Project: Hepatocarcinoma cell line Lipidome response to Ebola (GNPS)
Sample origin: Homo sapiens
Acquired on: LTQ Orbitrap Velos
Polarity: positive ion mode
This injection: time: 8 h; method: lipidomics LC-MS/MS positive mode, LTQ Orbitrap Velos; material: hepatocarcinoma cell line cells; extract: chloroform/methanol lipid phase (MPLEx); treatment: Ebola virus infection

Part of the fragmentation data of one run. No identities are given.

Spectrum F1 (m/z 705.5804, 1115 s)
| m/z | rel. int. |
|---|---|
| 184.1066 | 100 |
| 185.0545 | 27 |
| 186.0625 | 8 |
| 686.7059 | 6 |
| 687.6405 | 10 |

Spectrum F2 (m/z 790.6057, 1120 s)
| m/z | rel. int. |
|---|---|
| 115.9135 | 3 |
| 127.0450 | 3 |
| 181.9608 | 3 |
| 184.0735 | 100 |
| 207.2062 | 4 |
| 216.2068 | 3 |
| 258.1449 | 4 |
| 263.2510 | 4 |
| 335.3099 | 3 |
| 356.2852 | 4 |
| 358.1747 | 4 |
| 465.0929 | 4 |
| 494.5275 | 3 |
| 560.4568 | 3 |
| 649.5206 | 12 |
| 661.5599 | 4 |
| 670.7714 | 4 |
| 679.7523 | 4 |

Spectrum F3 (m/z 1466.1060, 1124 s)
| m/z | rel. int. |
|---|---|
| 732.6574 | 72 |
| 733.6263 | 100 |
| 734.6106 | 46 |
| 746.6418 | 10 |
| 747.6340 | 15 |
| 748.6973 | 7 |
| 915.7185 | 3 |
| 916.7008 | 6 |
| 917.6813 | 5 |
| 1407.1742 | 6 |

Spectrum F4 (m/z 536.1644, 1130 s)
| m/z | rel. int. |
|---|---|
| 147.0659 | 10 |
| 149.0451 | 55 |
| 167.0557 | 9 |
| 221.0847 | 15 |
| 223.0640 | 11 |
| 225.0435 | 4 |
| 239.0954 | 5 |
| 281.0515 | 100 |
| 299.0622 | 88 |
| 326.9663 | 11 |
| 341.0184 | 15 |
| 344.9771 | 22 |
| 355.0707 | 3 |
| 359.0291 | 13 |
| 415.0374 | 57 |
| 503.1081 | 3 |

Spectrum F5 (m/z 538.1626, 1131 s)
| m/z | rel. int. |
|---|---|
| 147.0658 | 16 |
| 149.0450 | 90 |
| 150.0439 | 15 |
| 151.0416 | 23 |
| 167.0555 | 16 |
| 221.0846 | 19 |
| 223.0657 | 15 |
| 281.0514 | 88 |
| 282.0517 | 43 |
| 283.0486 | 100 |
| 299.0619 | 78 |
| 300.0627 | 40 |
| 301.0592 | 90 |
| 343.0158 | 18 |
| 346.9744 | 30 |
| 361.0267 | 20 |
| 416.0375 | 19 |
| 417.0354 | 100 |

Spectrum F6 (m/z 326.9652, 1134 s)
| m/z | rel. int. |
|---|---|
| 113.1245 | 69 |
| 138.1758 | 73 |
| 141.0809 | 19 |
| 161.1297 | 44 |
| 211.1082 | 83 |
| 227.1755 | 61 |
| 235.2576 | 16 |
| 239.0270 | 24 |
| 251.0269 | 100 |
| 265.2694 | 87 |
| 267.1682 | 55 |
| 268.1553 | 36 |
| 269.1725 | 61 |
| 281.3360 | 29 |
| 283.0435 | 17 |
| 285.2896 | 55 |
| 308.2483 | 77 |
| 310.0236 | 21 |

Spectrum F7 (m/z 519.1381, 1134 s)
| m/z | rel. int. |
|---|---|
| 106.0525 | 3 |
| 147.0657 | 12 |
| 149.0450 | 69 |
| 167.0558 | 13 |
| 221.0846 | 15 |
| 223.0634 | 7 |
| 225.0451 | 4 |
| 239.0944 | 6 |
| 246.1544 | 3 |
| 281.0513 | 100 |
| 299.0621 | 92 |
| 326.9658 | 15 |
| 341.0180 | 14 |
| 344.9769 | 35 |
| 359.0286 | 13 |
| 362.9154 | 3 |
| 398.9951 | 3 |
| 415.0376 | 27 |

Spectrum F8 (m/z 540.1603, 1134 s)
| m/z | rel. int. |
|---|---|
| 149.0450 | 74 |
| 150.0440 | 17 |
| 151.0417 | 44 |
| 281.0513 | 29 |
| 282.0520 | 33 |
| 283.0486 | 100 |
| 284.0489 | 38 |
| 285.0455 | 40 |
| 299.0616 | 25 |
| 300.0621 | 23 |
| 301.0593 | 97 |
| 302.0596 | 31 |
| 303.0570 | 38 |
| 346.9742 | 21 |
| 348.9718 | 19 |
| 417.0355 | 26 |
| 418.0366 | 23 |
| 419.0328 | 87 |

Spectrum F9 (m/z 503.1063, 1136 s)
| m/z | rel. int. |
|---|---|
| 147.0658 | 18 |
| 149.0450 | 100 |
| 167.0556 | 15 |
| 221.0846 | 22 |
| 225.0428 | 2 |
| 239.0953 | 8 |
| 281.0514 | 73 |
| 299.0621 | 62 |
| 326.9663 | 21 |
| 341.0180 | 16 |
| 344.9769 | 43 |
| 359.0291 | 17 |
| 399.0051 | 2 |
| 415.0373 | 32 |

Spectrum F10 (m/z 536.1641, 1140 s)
| m/z | rel. int. |
|---|---|
| 147.0657 | 10 |
| 149.0450 | 59 |
| 167.0555 | 10 |
| 221.0846 | 16 |
| 223.0638 | 12 |
| 225.0431 | 4 |
| 239.0949 | 5 |
| 281.0514 | 100 |
| 299.0621 | 91 |
| 326.9661 | 13 |
| 341.0180 | 15 |
| 344.9769 | 23 |
| 355.0698 | 3 |
| 359.0287 | 15 |
| 415.0371 | 55 |
| 503.1089 | 3 |

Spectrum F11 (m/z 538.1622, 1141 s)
| m/z | rel. int. |
|---|---|
| 147.0658 | 18 |
| 149.0449 | 84 |
| 150.0437 | 13 |
| 151.0416 | 20 |
| 167.0552 | 14 |
| 221.0843 | 15 |
| 223.0678 | 13 |
| 281.0513 | 84 |
| 282.0515 | 38 |
| 283.0486 | 98 |
| 299.0617 | 84 |
| 300.0625 | 32 |
| 301.0590 | 90 |
| 328.9631 | 17 |
| 343.0154 | 18 |
| 346.9743 | 26 |
| 361.0255 | 17 |
| 417.0351 | 100 |

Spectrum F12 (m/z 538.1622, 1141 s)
| m/z | rel. int. |
|---|---|
| 281.0457 | 8 |
| 282.0060 | 4 |
| 283.0658 | 11 |
| 299.0059 | 3 |
| 301.0530 | 3 |
| 505.1128 | 43 |
| 520.5118 | 11 |
| 521.1375 | 100 |

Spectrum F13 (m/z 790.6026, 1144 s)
| m/z | rel. int. |
|---|---|
| 605.6335 | 12 |
| 649.5973 | 100 |
| 732.6418 | 18 |

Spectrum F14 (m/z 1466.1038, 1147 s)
| m/z | rel. int. |
|---|---|
| 732.6373 | 74 |
| 733.6210 | 100 |
| 734.6049 | 46 |
| 746.6443 | 9 |
| 747.6523 | 15 |
| 748.6855 | 7 |
| 915.7448 | 4 |
| 916.7103 | 5 |
| 917.7013 | 3 |
| 1406.2662 | 2 |
| 1407.0945 | 5 |

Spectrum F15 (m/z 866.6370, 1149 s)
| m/z | rel. int. |
|---|---|
| 355.1127 | 23 |
| 356.1123 | 10 |
| 357.1307 | 14 |
| 371.3107 | 6 |
| 429.1311 | 6 |
| 445.0986 | 4 |
| 446.4087 | 5 |
| 447.2772 | 6 |
| 503.2610 | 5 |
| 504.2809 | 6 |
| 505.2150 | 8 |
| 579.2628 | 6 |
| 681.7620 | 16 |
| 735.6219 | 12 |
| 808.6935 | 100 |
| 816.3818 | 7 |
| 817.2635 | 46 |
| 831.3392 | 16 |

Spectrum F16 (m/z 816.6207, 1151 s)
| m/z | rel. int. |
|---|---|
| 629.6223 | 12 |
| 630.6917 | 14 |
| 631.6631 | 100 |
| 675.6578 | 37 |
| 756.7225 | 2 |
| 757.6399 | 2 |
| 758.6982 | 23 |
| 773.1956 | 5 |
| 799.2624 | 3 |

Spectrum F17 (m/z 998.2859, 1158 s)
| m/z | rel. int. |
|---|---|
| 267.0834 | 5 |
| 268.9563 | 4 |
| 281.0256 | 24 |
| 299.0979 | 6 |
| 325.0944 | 4 |
| 341.0856 | 16 |
| 355.0881 | 56 |
| 371.0445 | 22 |
| 429.0877 | 78 |
| 445.1776 | 21 |
| 503.0967 | 59 |
| 519.1465 | 8 |
| 593.0203 | 6 |
| 725.2410 | 5 |
| 741.2880 | 5 |
| 947.0499 | 5 |
| 962.0723 | 19 |
| 963.3028 | 100 |

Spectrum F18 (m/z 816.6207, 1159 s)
| m/z | rel. int. |
|---|---|
| 629.7252 | 7 |
| 630.6744 | 9 |
| 631.6480 | 44 |
| 675.5912 | 29 |
| 757.6012 | 4 |
| 758.6351 | 100 |
| 773.0542 | 3 |
| 773.7478 | 3 |
| 798.3853 | 4 |
| 799.4760 | 4 |

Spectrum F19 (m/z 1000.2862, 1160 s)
| m/z | rel. int. |
|---|---|
| 281.0590 | 34 |
| 299.1579 | 10 |
| 341.1623 | 26 |
| 355.1114 | 36 |
| 356.0418 | 11 |
| 371.1408 | 19 |
| 372.1762 | 11 |
| 429.1243 | 49 |
| 430.1494 | 38 |
| 431.1169 | 45 |
| 446.2048 | 9 |
| 503.1683 | 42 |
| 504.3093 | 16 |
| 780.6602 | 10 |
| 879.6483 | 9 |
| 949.3296 | 15 |
| 964.0264 | 13 |
| 965.2169 | 100 |

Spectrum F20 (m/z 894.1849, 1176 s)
| m/z | rel. int. |
|---|---|
| 683.1036 | 2 |
| 757.0555 | 11 |
| 771.0906 | 3 |
| 845.1151 | 35 |
| 859.0987 | 100 |
| 859.7725 | 3 |
| 861.0957 | 14 |
| 875.9705 | 3 |
| 877.1420 | 41 |

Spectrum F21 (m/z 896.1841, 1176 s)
| m/z | rel. int. |
|---|---|
| 685.0710 | 2 |
| 759.1934 | 9 |
| 773.1530 | 3 |
| 846.4847 | 6 |
| 847.1437 | 35 |
| 859.5295 | 3 |
| 861.1262 | 100 |
| 863.0565 | 16 |
| 878.2155 | 7 |
| 879.1562 | 39 |

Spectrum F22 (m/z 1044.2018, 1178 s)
| m/z | rel. int. |
|---|---|
| 905.2158 | 13 |
| 993.1255 | 100 |
| 1009.0582 | 29 |

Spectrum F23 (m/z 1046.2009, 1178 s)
| m/z | rel. int. |
|---|---|
| 907.2452 | 13 |
| 994.0387 | 8 |
| 995.3107 | 100 |
| 1010.5505 | 6 |
| 1011.3101 | 22 |

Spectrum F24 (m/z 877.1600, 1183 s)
| m/z | rel. int. |
|---|---|
| 577.5924 | 11 |
| 683.0603 | 5 |
| 691.8787 | 5 |
| 746.7162 | 29 |
| 747.6024 | 4 |
| 757.0807 | 8 |
| 759.6678 | 9 |
| 771.0974 | 100 |
| 786.9954 | 56 |
| 789.0950 | 9 |
| 789.7567 | 5 |
| 790.6223 | 7 |
| 817.7210 | 5 |
| 840.7068 | 5 |
| 845.2459 | 18 |
| 858.3345 | 7 |
| 859.3025 | 44 |
| 860.2435 | 10 |

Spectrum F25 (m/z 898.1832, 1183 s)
| m/z | rel. int. |
|---|---|
| 761.0764 | 2 |
| 773.3071 | 8 |
| 774.1935 | 4 |
| 775.2117 | 26 |
| 789.1550 | 6 |
| 790.2962 | 15 |
| 791.1918 | 39 |
| 792.0329 | 2 |
| 849.2505 | 17 |
| 863.1778 | 24 |
| 865.1711 | 6 |
| 879.4249 | 5 |
| 880.4963 | 32 |
| 881.2924 | 100 |
| 882.3766 | 2 |

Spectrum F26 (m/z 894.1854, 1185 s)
| m/z | rel. int. |
|---|---|
| 683.0015 | 2 |
| 757.1497 | 2 |
| 771.1046 | 42 |
| 787.1320 | 64 |
| 787.7840 | 3 |
| 808.7745 | 3 |
| 845.2058 | 14 |
| 858.3954 | 3 |
| 859.2839 | 17 |
| 861.0872 | 6 |
| 875.1503 | 4 |
| 876.5140 | 41 |
| 877.2595 | 100 |
| 878.1870 | 7 |

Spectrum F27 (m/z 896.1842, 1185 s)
| m/z | rel. int. |
|---|---|
| 759.1219 | 3 |
| 772.2618 | 6 |
| 773.1422 | 30 |
| 787.6213 | 5 |
| 789.0471 | 55 |
| 847.3035 | 11 |
| 860.4835 | 2 |
| 861.3163 | 11 |
| 863.2132 | 4 |
| 877.2701 | 5 |
| 879.0194 | 100 |
| 879.9229 | 6 |
| 880.9835 | 3 |

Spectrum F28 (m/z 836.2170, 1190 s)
| m/z | rel. int. |
|---|---|
| 184.0514 | 100 |
| 185.0374 | 14 |
| 341.0724 | 3 |
| 355.0810 | 12 |
| 356.0812 | 5 |
| 357.1256 | 8 |
| 371.1012 | 14 |
| 372.1098 | 9 |
| 373.1092 | 13 |
| 429.1140 | 7 |
| 430.1489 | 7 |
| 431.1946 | 8 |
| 445.1520 | 7 |
| 446.1402 | 6 |
| 447.1074 | 10 |
| 651.5693 | 9 |
| 749.6544 | 4 |
| 776.5803 | 7 |

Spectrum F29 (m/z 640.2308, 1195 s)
| m/z | rel. int. |
|---|---|
| 207.0913 | 2 |
| 237.0865 | 100 |
| 311.1367 | 15 |
| 355.1049 | 4 |
| 371.1115 | 15 |
| 385.1472 | 7 |
| 459.1722 | 5 |
| 519.2228 | 2 |
| 533.2178 | 2 |

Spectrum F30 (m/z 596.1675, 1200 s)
| m/z | rel. int. |
|---|---|
| 147.0656 | 3 |
| 149.0450 | 15 |
| 167.0554 | 2 |
| 221.0845 | 30 |
| 225.0430 | 2 |
| 239.0951 | 12 |
| 266.9992 | 9 |
| 281.0513 | 19 |
| 285.0098 | 28 |
| 299.0619 | 18 |
| 326.9655 | 2 |
| 344.9766 | 5 |
| 355.0703 | 100 |
| 400.9849 | 14 |
| 415.0371 | 11 |
| 418.9952 | 6 |
| 489.0553 | 2 |

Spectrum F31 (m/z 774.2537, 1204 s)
| m/z | rel. int. |
|---|---|
| 184.0404 | 100 |
| 185.0495 | 18 |
| 266.9457 | 5 |
| 281.0274 | 14 |
| 297.0325 | 14 |
| 341.0166 | 9 |
| 355.0735 | 35 |
| 371.0865 | 67 |
| 385.2769 | 8 |
| 390.2851 | 25 |
| 429.0641 | 28 |
| 445.1172 | 66 |
| 503.1874 | 5 |
| 519.1249 | 17 |
| 649.5660 | 25 |
| 650.5774 | 13 |
| 725.2288 | 16 |
| 756.6026 | 5 |

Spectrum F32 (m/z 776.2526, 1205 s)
| m/z | rel. int. |
|---|---|
| 120.9659 | 14 |
| 164.0083 | 21 |
| 184.0733 | 100 |
| 185.0771 | 29 |
| 186.0777 | 25 |
| 281.0508 | 21 |
| 285.0097 | 31 |
| 287.0069 | 13 |
| 299.0619 | 14 |
| 341.0178 | 19 |
| 343.0163 | 12 |
| 355.0703 | 56 |
| 356.0702 | 28 |
| 357.0678 | 41 |
| 359.0291 | 16 |
| 361.0261 | 13 |
| 613.5200 | 14 |
| 635.5010 | 46 |

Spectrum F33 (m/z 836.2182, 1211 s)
| m/z | rel. int. |
|---|---|
| 184.0417 | 100 |
| 185.0364 | 10 |
| 208.0449 | 9 |
| 629.6131 | 8 |
| 650.6597 | 9 |
| 651.7036 | 60 |
| 669.8624 | 6 |
| 713.2505 | 9 |
| 728.7844 | 5 |
| 738.7270 | 8 |
| 748.7203 | 10 |
| 749.7256 | 21 |
| 775.7889 | 8 |
| 776.7429 | 19 |
| 777.7745 | 9 |
| 787.2944 | 6 |
| 818.4844 | 26 |
| 819.3229 | 79 |

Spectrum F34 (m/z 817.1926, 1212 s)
| m/z | rel. int. |
|---|---|
| 220.9825 | 4 |
| 535.0730 | 4 |
| 563.0763 | 4 |
| 609.0695 | 4 |
| 623.0609 | 23 |
| 631.7038 | 7 |
| 675.6528 | 6 |
| 697.1168 | 26 |
| 711.1165 | 100 |
| 727.1135 | 54 |
| 728.9135 | 4 |
| 757.5917 | 19 |
| 758.5911 | 7 |
| 773.5582 | 4 |
| 784.5106 | 5 |
| 785.1811 | 28 |
| 799.1519 | 30 |
| 801.2430 | 5 |

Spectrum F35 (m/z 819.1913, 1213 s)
| m/z | rel. int. |
|---|---|
| 611.1407 | 6 |
| 625.1317 | 17 |
| 635.7336 | 6 |
| 677.7874 | 22 |
| 678.8105 | 13 |
| 698.3150 | 7 |
| 699.1641 | 27 |
| 711.2234 | 5 |
| 712.3659 | 20 |
| 713.2163 | 100 |
| 727.4270 | 7 |
| 728.5002 | 9 |
| 729.2348 | 38 |
| 759.6254 | 48 |
| 760.6713 | 24 |
| 787.1819 | 35 |
| 801.2321 | 33 |
| 803.2751 | 5 |

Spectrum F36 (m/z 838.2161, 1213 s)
| m/z | rel. int. |
|---|---|
| 184.0854 | 75 |
| 185.0946 | 12 |
| 208.0411 | 9 |
| 555.4712 | 4 |
| 630.6368 | 4 |
| 652.5674 | 39 |
| 653.6275 | 100 |
| 715.2520 | 6 |
| 740.7726 | 5 |
| 749.6188 | 5 |
| 750.6516 | 11 |
| 751.5895 | 8 |
| 777.8381 | 4 |
| 778.6443 | 11 |
| 779.7678 | 7 |
| 780.6640 | 5 |
| 819.5905 | 6 |
| 821.1769 | 74 |

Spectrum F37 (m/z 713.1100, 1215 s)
| m/z | rel. int. |
|---|---|
| 147.0659 | 9 |
| 149.0448 | 67 |
| 150.0443 | 11 |
| 151.0423 | 7 |
| 167.0559 | 8 |
| 221.0844 | 32 |
| 222.0822 | 8 |
| 223.0788 | 8 |
| 239.0953 | 7 |
| 282.0507 | 7 |
| 299.0625 | 8 |
| 401.9836 | 9 |
| 402.9819 | 14 |
| 460.9510 | 10 |
| 462.9496 | 38 |
| 534.9686 | 20 |
| 535.9720 | 22 |
| 536.9689 | 100 |

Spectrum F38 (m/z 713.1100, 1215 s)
| m/z | rel. int. |
|---|---|
| 221.0925 | 11 |
| 222.0184 | 6 |
| 415.1193 | 7 |
| 415.9711 | 4 |
| 417.1557 | 9 |
| 489.1555 | 10 |
| 490.0746 | 8 |
| 491.0530 | 24 |
| 537.0155 | 8 |
| 549.2057 | 8 |
| 550.1594 | 12 |
| 551.0201 | 36 |
| 583.3384 | 6 |
| 623.0843 | 6 |
| 624.2047 | 14 |
| 625.0504 | 100 |
| 694.6431 | 8 |
| 695.6145 | 7 |

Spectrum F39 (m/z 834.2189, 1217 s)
| m/z | rel. int. |
|---|---|
| 124.9997 | 2 |
| 146.9819 | 22 |
| 184.0735 | 100 |
| 207.9992 | 3 |
| 628.5372 | 8 |
| 649.5182 | 3 |
| 650.5207 | 22 |
| 651.5281 | 4 |
| 774.5176 | 4 |

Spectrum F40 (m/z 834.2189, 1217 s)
| m/z | rel. int. |
|---|---|
| 184.1535 | 14 |
| 649.6848 | 4 |
| 650.6474 | 19 |
| 651.5703 | 5 |
| 711.2121 | 3 |
| 727.2469 | 4 |
| 747.5950 | 5 |
| 773.6372 | 9 |
| 774.5498 | 100 |
| 775.5174 | 30 |
| 785.1915 | 5 |
| 799.2122 | 2 |
| 801.3387 | 2 |
| 815.8326 | 3 |
| 817.1575 | 31 |

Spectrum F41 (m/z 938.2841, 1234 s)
| m/z | rel. int. |
|---|---|
| 149.0451 | 19 |
| 175.9117 | 6 |
| 223.0643 | 8 |
| 225.0423 | 11 |
| 237.0797 | 73 |
| 266.9999 | 12 |
| 281.0506 | 31 |
| 285.0093 | 42 |
| 291.1913 | 5 |
| 299.0624 | 29 |
| 311.0922 | 6 |
| 341.0171 | 37 |
| 355.0703 | 100 |
| 359.0294 | 37 |
| 429.0920 | 12 |
| 442.6582 | 5 |
| 757.8479 | 5 |
| 785.5603 | 5 |

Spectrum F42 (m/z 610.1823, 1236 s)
| m/z | rel. int. |
|---|---|
| 147.0659 | 3 |
| 149.0451 | 15 |
| 167.0557 | 3 |
| 221.0847 | 30 |
| 225.0433 | 2 |
| 239.0953 | 11 |
| 266.9995 | 8 |
| 281.0516 | 19 |
| 285.0100 | 26 |
| 299.0622 | 16 |
| 326.9663 | 2 |
| 344.9771 | 5 |
| 355.0705 | 100 |
| 356.0710 | 2 |
| 400.9853 | 15 |
| 415.0373 | 11 |
| 418.9958 | 6 |
| 489.0564 | 2 |

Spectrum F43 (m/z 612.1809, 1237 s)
| m/z | rel. int. |
|---|---|
| 149.0450 | 25 |
| 221.0846 | 39 |
| 222.0852 | 12 |
| 223.0813 | 14 |
| 239.0952 | 14 |
| 281.0515 | 19 |
| 283.0486 | 12 |
| 285.0099 | 27 |
| 286.0101 | 13 |
| 287.0069 | 19 |
| 299.0621 | 17 |
| 301.0593 | 12 |
| 355.0705 | 73 |
| 356.0710 | 56 |
| 357.0680 | 100 |
| 401.9854 | 9 |
| 402.9832 | 18 |
| 417.0350 | 14 |

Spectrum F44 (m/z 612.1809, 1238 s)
| m/z | rel. int. |
|---|---|
| 221.1023 | 7 |
| 222.1436 | 2 |
| 223.0980 | 2 |
| 281.0519 | 5 |
| 282.0433 | 3 |
| 283.0519 | 4 |
| 355.1070 | 72 |
| 356.0925 | 63 |
| 357.0751 | 100 |
| 371.1053 | 4 |
| 372.0919 | 3 |
| 373.0782 | 6 |
| 417.0911 | 2 |
| 578.1155 | 2 |
| 579.1579 | 8 |
| 595.1227 | 4 |

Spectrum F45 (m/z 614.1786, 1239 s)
| m/z | rel. int. |
|---|---|
| 221.0618 | 2 |
| 222.0646 | 3 |
| 223.0778 | 5 |
| 281.0447 | 2 |
| 282.0687 | 2 |
| 283.0727 | 5 |
| 355.1267 | 23 |
| 356.1030 | 31 |
| 357.1085 | 100 |
| 358.1144 | 54 |
| 359.0968 | 56 |
| 373.1874 | 5 |
| 374.1129 | 3 |
| 375.2126 | 3 |
| 580.2440 | 3 |
| 581.1535 | 9 |
| 597.2094 | 6 |

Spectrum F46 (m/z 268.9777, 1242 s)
| m/z | rel. int. |
|---|---|
| 120.1438 | 1 |
| 165.8317 | 1 |
| 230.2203 | 1 |
| 268.9807 | 100 |

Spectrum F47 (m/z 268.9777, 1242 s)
| m/z | rel. int. |
|---|---|
| 141.9129 | 5 |
| 167.1105 | 33 |
| 181.1226 | 18 |
| 191.2018 | 66 |
| 223.2172 | 21 |
| 227.8616 | 11 |
| 233.2693 | 8 |
| 251.3055 | 100 |
| 253.1210 | 12 |

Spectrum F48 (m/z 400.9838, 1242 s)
| m/z | rel. int. |
|---|---|
| 143.1764 | 8 |
| 281.2838 | 8 |
| 283.3034 | 11 |
| 293.2119 | 34 |
| 294.1751 | 9 |
| 295.3262 | 30 |
| 296.2574 | 9 |
| 299.3377 | 9 |
| 311.3194 | 8 |
| 313.2390 | 16 |
| 321.3341 | 100 |
| 322.3311 | 69 |
| 323.2623 | 23 |
| 327.2713 | 10 |
| 340.3087 | 14 |
| 383.4478 | 19 |
| 384.1723 | 7 |
| 385.9758 | 51 |

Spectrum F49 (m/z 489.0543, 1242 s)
| m/z | rel. int. |
|---|---|
| 100.0465 | 3 |
| 114.1201 | 3 |
| 127.0475 | 3 |
| 149.0448 | 22 |
| 167.0558 | 4 |
| 217.1561 | 3 |
| 315.9326 | 3 |
| 317.2858 | 3 |
| 398.0210 | 3 |
| 400.9850 | 100 |
| 418.9955 | 39 |
| 489.0582 | 4 |

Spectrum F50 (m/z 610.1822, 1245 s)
| m/z | rel. int. |
|---|---|
| 147.0657 | 3 |
| 149.0450 | 16 |
| 167.0555 | 2 |
| 221.0846 | 31 |
| 225.0433 | 2 |
| 239.0952 | 12 |
| 266.9993 | 8 |
| 281.0514 | 18 |
| 285.0099 | 25 |
| 299.0620 | 16 |
| 326.9661 | 2 |
| 344.9766 | 4 |
| 355.0704 | 100 |
| 400.9850 | 15 |
| 415.0372 | 11 |
| 418.9955 | 6 |
| 489.0554 | 2 |

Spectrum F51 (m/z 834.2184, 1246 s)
| m/z | rel. int. |
|---|---|
| 124.9996 | 4 |
| 146.9816 | 14 |
| 184.0733 | 100 |
| 478.3309 | 5 |
| 504.3465 | 8 |
| 578.2685 | 4 |
| 649.5120 | 5 |
| 650.5200 | 19 |
| 651.5245 | 4 |

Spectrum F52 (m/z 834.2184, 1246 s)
| m/z | rel. int. |
|---|---|
| 184.0504 | 25 |
| 478.3831 | 9 |
| 578.3337 | 10 |
| 649.6727 | 6 |
| 650.6767 | 18 |
| 651.6368 | 4 |
| 711.1448 | 9 |
| 727.2364 | 21 |
| 773.7451 | 11 |
| 774.6593 | 100 |
| 775.6580 | 25 |
| 782.7274 | 9 |
| 785.0613 | 8 |
| 798.9860 | 32 |
| 801.2666 | 6 |
| 808.7643 | 7 |
| 816.1018 | 12 |
| 817.2606 | 100 |

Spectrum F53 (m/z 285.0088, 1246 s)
| m/z | rel. int. |
|---|---|
| 81.0834 | 41 |
| 125.1611 | 15 |
| 139.1757 | 24 |
| 155.1010 | 12 |
| 166.2114 | 5 |
| 167.1943 | 17 |
| 197.2521 | 5 |
| 209.2192 | 9 |
| 210.0773 | 22 |
| 215.2425 | 8 |
| 225.1407 | 24 |
| 229.1945 | 32 |
| 239.1167 | 24 |
| 243.2365 | 27 |
| 249.1886 | 20 |
| 266.2607 | 12 |
| 267.2098 | 81 |
| 269.0089 | 100 |

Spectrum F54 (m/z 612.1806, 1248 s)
| m/z | rel. int. |
|---|---|
| 149.0450 | 24 |
| 221.0845 | 36 |
| 222.0854 | 11 |
| 223.0809 | 12 |
| 239.0948 | 13 |
| 266.9987 | 9 |
| 281.0514 | 15 |
| 283.0485 | 11 |
| 285.0100 | 25 |
| 286.0089 | 12 |
| 287.0072 | 16 |
| 299.0620 | 15 |
| 301.0589 | 12 |
| 355.0703 | 68 |
| 356.0708 | 44 |
| 357.0679 | 100 |
| 402.9823 | 16 |
| 417.0347 | 14 |

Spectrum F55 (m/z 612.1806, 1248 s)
| m/z | rel. int. |
|---|---|
| 221.0764 | 3 |
| 281.1582 | 4 |
| 282.1024 | 2 |
| 283.1539 | 3 |
| 355.1038 | 53 |
| 356.1191 | 40 |
| 357.0759 | 100 |
| 371.1276 | 3 |
| 373.1592 | 5 |
| 579.1331 | 6 |
| 595.2767 | 4 |

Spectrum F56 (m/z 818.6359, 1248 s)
| m/z | rel. int. |
|---|---|
| 145.8800 | 3 |
| 184.0736 | 100 |
| 198.9584 | 3 |
| 226.9782 | 3 |
| 339.8268 | 3 |
| 364.7809 | 3 |
| 398.9761 | 3 |
| 428.6678 | 3 |
| 504.3454 | 14 |
| 505.3518 | 8 |
| 506.3598 | 6 |
| 507.3599 | 4 |
| 526.3333 | 6 |
| 566.4273 | 3 |
| 651.8538 | 3 |
| 663.4518 | 3 |
| 677.5507 | 14 |
| 729.2329 | 4 |

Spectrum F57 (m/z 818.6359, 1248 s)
| m/z | rel. int. |
|---|---|
| 184.1683 | 8 |
| 504.4221 | 6 |
| 505.3632 | 4 |
| 506.3831 | 4 |
| 526.2994 | 2 |
| 527.5181 | 2 |
| 633.6730 | 6 |
| 666.0463 | 3 |
| 676.0880 | 10 |
| 677.5279 | 100 |
| 759.7192 | 3 |
| 760.6296 | 24 |

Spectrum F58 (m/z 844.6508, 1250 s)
| m/z | rel. int. |
|---|---|
| 504.4235 | 5 |
| 549.1061 | 2 |
| 588.2543 | 3 |
| 658.8220 | 2 |
| 659.7098 | 24 |
| 661.5543 | 3 |
| 691.8737 | 2 |
| 703.6084 | 17 |
| 781.6735 | 4 |
| 784.6495 | 7 |
| 785.6294 | 15 |
| 786.6841 | 100 |
| 809.6116 | 3 |
| 815.1891 | 3 |
| 826.6393 | 3 |

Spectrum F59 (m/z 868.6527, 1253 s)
| m/z | rel. int. |
|---|---|
| 504.4640 | 10 |
| 586.5554 | 2 |
| 683.7786 | 10 |
| 783.7378 | 4 |
| 808.7882 | 12 |
| 810.6843 | 100 |

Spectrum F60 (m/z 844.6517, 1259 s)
| m/z | rel. int. |
|---|---|
| 476.4094 | 7 |
| 478.4476 | 4 |
| 504.4838 | 9 |
| 506.4218 | 6 |
| 530.6692 | 5 |
| 659.6703 | 100 |
| 661.7424 | 5 |
| 690.0994 | 4 |
| 702.2852 | 6 |
| 703.1156 | 5 |
| 703.7735 | 42 |
| 714.5277 | 5 |
| 757.1391 | 7 |
| 784.6873 | 15 |
| 785.7304 | 15 |
| 786.7773 | 52 |
| 808.6552 | 4 |
| 826.9520 | 5 |

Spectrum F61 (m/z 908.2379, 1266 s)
| m/z | rel. int. |
|---|---|
| 149.0450 | 10 |
| 207.0329 | 3 |
| 223.0640 | 20 |
| 225.0433 | 13 |
| 266.9994 | 12 |
| 281.0515 | 32 |
| 285.0100 | 34 |
| 297.0831 | 2 |
| 299.0622 | 28 |
| 341.0181 | 30 |
| 355.0706 | 100 |
| 359.0290 | 31 |
| 371.1015 | 4 |
| 415.0373 | 3 |
| 429.0891 | 11 |
| 526.3330 | 2 |
| 848.5464 | 3 |

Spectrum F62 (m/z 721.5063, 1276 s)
| m/z | rel. int. |
|---|---|
| 184.0651 | 41 |
| 267.0126 | 16 |
| 283.2812 | 22 |
| 477.4045 | 24 |
| 491.2642 | 21 |
| 565.4671 | 22 |
| 576.3160 | 13 |
| 578.6066 | 21 |
| 580.5894 | 100 |
| 591.4691 | 32 |
| 596.7744 | 23 |
| 597.6620 | 39 |
| 661.5101 | 53 |
| 663.3844 | 79 |
| 702.9067 | 18 |
| 703.6100 | 59 |
| 704.8121 | 30 |
| 705.6141 | 14 |

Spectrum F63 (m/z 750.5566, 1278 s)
| m/z | rel. int. |
|---|---|
| 184.0891 | 100 |
| 185.0851 | 22 |
| 186.1421 | 3 |
| 364.3990 | 5 |
| 625.5992 | 45 |
| 626.6322 | 30 |
| 651.6108 | 24 |
| 652.6448 | 6 |
| 663.5690 | 15 |
| 706.5575 | 2 |
| 732.6584 | 5 |

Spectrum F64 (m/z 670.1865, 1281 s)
| m/z | rel. int. |
|---|---|
| 147.0657 | 5 |
| 149.0450 | 31 |
| 167.0557 | 5 |
| 207.0324 | 6 |
| 221.0846 | 45 |
| 225.0433 | 30 |
| 239.0951 | 15 |
| 266.9991 | 8 |
| 281.0512 | 18 |
| 285.0098 | 23 |
| 299.0620 | 17 |
| 341.0181 | 100 |
| 355.0704 | 68 |
| 359.0289 | 98 |
| 400.9853 | 17 |
| 418.9953 | 7 |
| 429.0888 | 39 |
| 475.0038 | 7 |

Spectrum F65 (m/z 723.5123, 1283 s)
| m/z | rel. int. |
|---|---|
| 291.2679 | 4 |
| 451.3356 | 4 |
| 523.3578 | 4 |
| 593.4108 | 13 |
| 598.7128 | 14 |
| 599.5616 | 49 |
| 607.5358 | 5 |
| 608.5783 | 6 |
| 625.5450 | 27 |
| 635.2657 | 9 |
| 662.5133 | 9 |
| 663.5438 | 52 |
| 664.5184 | 100 |
| 665.5436 | 7 |
| 680.8378 | 9 |
| 704.6487 | 12 |
| 705.5323 | 55 |
| 706.5822 | 32 |

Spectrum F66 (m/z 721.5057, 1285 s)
| m/z | rel. int. |
|---|---|
| 184.0209 | 100 |
| 185.0673 | 13 |
| 445.2494 | 9 |
| 459.4271 | 9 |
| 481.3965 | 10 |
| 521.6657 | 11 |
| 579.4998 | 13 |
| 580.6486 | 53 |
| 591.5312 | 23 |
| 596.5450 | 16 |
| 627.6529 | 11 |
| 633.5123 | 10 |
| 645.5193 | 9 |
| 661.5811 | 20 |
| 675.5014 | 12 |
| 677.9178 | 17 |
| 702.5532 | 11 |
| 703.4166 | 23 |

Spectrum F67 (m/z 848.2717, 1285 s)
| m/z | rel. int. |
|---|---|
| 146.9821 | 12 |
| 149.0451 | 16 |
| 184.0735 | 100 |
| 223.0641 | 14 |
| 225.0434 | 13 |
| 237.0797 | 16 |
| 266.9996 | 11 |
| 281.0515 | 25 |
| 285.0100 | 41 |
| 299.0621 | 22 |
| 341.0179 | 34 |
| 355.0703 | 97 |
| 359.0289 | 33 |
| 371.1022 | 5 |
| 429.0881 | 7 |
| 642.5531 | 4 |
| 664.5367 | 22 |
| 665.5386 | 6 |

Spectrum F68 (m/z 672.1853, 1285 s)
| m/z | rel. int. |
|---|---|
| 149.0450 | 68 |
| 221.0844 | 56 |
| 223.0808 | 21 |
| 225.0433 | 48 |
| 239.0955 | 26 |
| 281.0511 | 20 |
| 285.0099 | 30 |
| 287.0067 | 22 |
| 341.0179 | 90 |
| 342.0184 | 60 |
| 343.0162 | 93 |
| 355.0703 | 58 |
| 356.0717 | 27 |
| 357.0680 | 56 |
| 359.0289 | 90 |
| 360.0292 | 49 |
| 361.0263 | 100 |
| 431.0873 | 37 |

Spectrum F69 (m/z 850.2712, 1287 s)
| m/z | rel. int. |
|---|---|
| 149.0450 | 10 |
| 184.0734 | 100 |
| 237.0795 | 27 |
| 239.0770 | 7 |
| 281.0525 | 17 |
| 283.0478 | 8 |
| 285.0101 | 24 |
| 286.0078 | 7 |
| 287.0078 | 7 |
| 299.0611 | 16 |
| 341.0172 | 14 |
| 343.0151 | 10 |
| 355.0704 | 43 |
| 356.0706 | 21 |
| 357.0673 | 29 |
| 359.0274 | 14 |
| 360.0310 | 8 |
| 361.0250 | 8 |

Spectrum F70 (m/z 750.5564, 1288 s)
| m/z | rel. int. |
|---|---|
| 184.0369 | 100 |
| 185.0777 | 19 |
| 186.2055 | 3 |
| 493.3733 | 3 |
| 620.5322 | 3 |
| 625.5989 | 18 |
| 626.7370 | 28 |
| 650.6107 | 3 |
| 651.7200 | 8 |
| 652.7573 | 7 |
| 663.6690 | 5 |
| 690.7047 | 3 |
| 707.7287 | 2 |
| 715.4725 | 2 |
| 718.9889 | 3 |
| 732.3965 | 9 |
| 733.5283 | 4 |

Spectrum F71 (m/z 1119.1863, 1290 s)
| m/z | rel. int. |
|---|---|
| 782.6155 | 3 |
| 791.6258 | 3 |
| 825.8261 | 3 |
| 834.8658 | 3 |
| 891.6187 | 3 |
| 961.9532 | 4 |
| 966.2598 | 11 |
| 1012.1866 | 8 |
| 1053.2948 | 4 |
| 1054.3015 | 65 |
| 1058.9896 | 5 |
| 1061.9166 | 5 |
| 1070.2129 | 100 |
| 1074.4161 | 4 |
| 1075.9310 | 3 |
| 1084.3759 | 3 |
| 1101.0767 | 3 |
| 1101.9856 | 4 |

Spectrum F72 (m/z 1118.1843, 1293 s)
| m/z | rel. int. |
|---|---|
| 737.6606 | 4 |
| 742.6176 | 4 |
| 796.5243 | 11 |
| 797.9885 | 5 |
| 798.7773 | 4 |
| 822.6000 | 4 |
| 834.6383 | 4 |
| 836.7923 | 4 |
| 956.0496 | 4 |
| 965.1949 | 5 |
| 1011.4193 | 4 |
| 1032.6143 | 4 |
| 1053.3134 | 35 |
| 1057.8627 | 6 |
| 1058.8549 | 6 |
| 1069.2911 | 100 |
| 1083.0048 | 3 |
| 1086.5116 | 4 |

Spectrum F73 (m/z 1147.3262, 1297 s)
| m/z | rel. int. |
|---|---|
| 355.3103 | 13 |
| 356.1521 | 27 |
| 428.9820 | 14 |
| 430.0500 | 12 |
| 431.2138 | 9 |
| 579.1709 | 9 |
| 792.5654 | 9 |
| 821.6743 | 15 |
| 835.6459 | 10 |
| 838.7208 | 12 |
| 900.8212 | 15 |
| 918.3593 | 17 |
| 1025.0059 | 12 |
| 1067.1018 | 9 |
| 1089.4479 | 12 |
| 1111.6113 | 19 |
| 1113.2837 | 100 |
| 1130.4215 | 29 |

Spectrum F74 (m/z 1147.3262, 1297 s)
| m/z | rel. int. |
|---|---|
| 281.3030 | 23 |
| 341.2608 | 26 |
| 355.1411 | 62 |
| 429.3732 | 30 |
| 430.1602 | 19 |
| 446.1249 | 21 |
| 503.0656 | 30 |
| 798.7751 | 17 |
| 835.0181 | 14 |
| 861.6993 | 14 |
| 1043.9478 | 16 |
| 1049.7635 | 24 |
| 1061.0210 | 17 |
| 1088.3354 | 23 |
| 1089.1688 | 15 |
| 1104.8445 | 14 |
| 1111.1852 | 15 |
| 1112.5057 | 100 |
